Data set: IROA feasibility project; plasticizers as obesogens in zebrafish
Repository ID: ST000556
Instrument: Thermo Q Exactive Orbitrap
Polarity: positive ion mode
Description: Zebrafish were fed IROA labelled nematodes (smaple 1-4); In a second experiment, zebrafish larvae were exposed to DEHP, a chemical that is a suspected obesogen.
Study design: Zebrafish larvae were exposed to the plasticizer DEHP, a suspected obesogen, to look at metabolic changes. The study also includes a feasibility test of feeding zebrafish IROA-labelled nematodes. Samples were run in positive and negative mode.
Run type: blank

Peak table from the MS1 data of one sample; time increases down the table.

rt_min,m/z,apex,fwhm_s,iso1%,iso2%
13.51,372.346,2.1e4,3,-,-
13.51,380.335,1.9e4,2,-,-
13.52,249.184,8.1e4,3,17,-
13.52,181.064,3.8e4,3,-,-
13.52,211.169,3.3e4,37,-,-
13.52,772.580,2.4e4,5,-,-
13.53,355.223,5.4e4,3,18,-
13.53,377.207,2.5e4,2,-,-
13.54,410.348,3.1e4,7,-,-
13.54,301.141,2.2e4,3,-,-
13.54,155.143,1.7e4,36,-,-
13.54,323.123,1.6e4,2,-,-
13.55,89.506,4.9e4,3,-,-
13.55,190.050,1.7e4,2,-,-
13.55,71.085,1.7e4,8,-,-
13.56,235.168,1.6e4,5,-,-
13.57,155.070,7.0e4,3,-,-
13.57,221.117,1.9e4,3,-,-
13.57,165.054,1.8e4,3,-,-
13.57,82.022,2.9e4,6,-,-
13.57,183.065,1.7e4,3,-,-
13.58,336.309,4.8e4,3,22,-
13.58,322.293,4.7e4,8,19,-
13.58,149.059,1.1e5,3,11,-
13.58,315.122,3.9e4,3,25,-
13.58,151.097,2.5e4,3,-,-
13.58,91.504,2.0e4,17,-,-
13.58,322.271,9.1e4,2,19,-
13.58,282.279,7.9e4,3,21,-
13.58,229.143,7.4e4,3,-,-
13.58,251.124,4.3e4,2,-,-
13.58,108.536,3.4e4,115,-,-
13.58,332.148,3.1e4,3,-,-
13.58,251.163,1.6e4,3,-,-
13.59,79.018,8.9e4,5,-,-
13.59,84.058,3.4e4,10,-,-
13.59,366.320,3.3e4,9,-,-
13.59,300.289,3.2e4,2,-,-
13.59,432.885,2.0e4,2,-,-
13.60,430.888,2.2e4,3,-,-
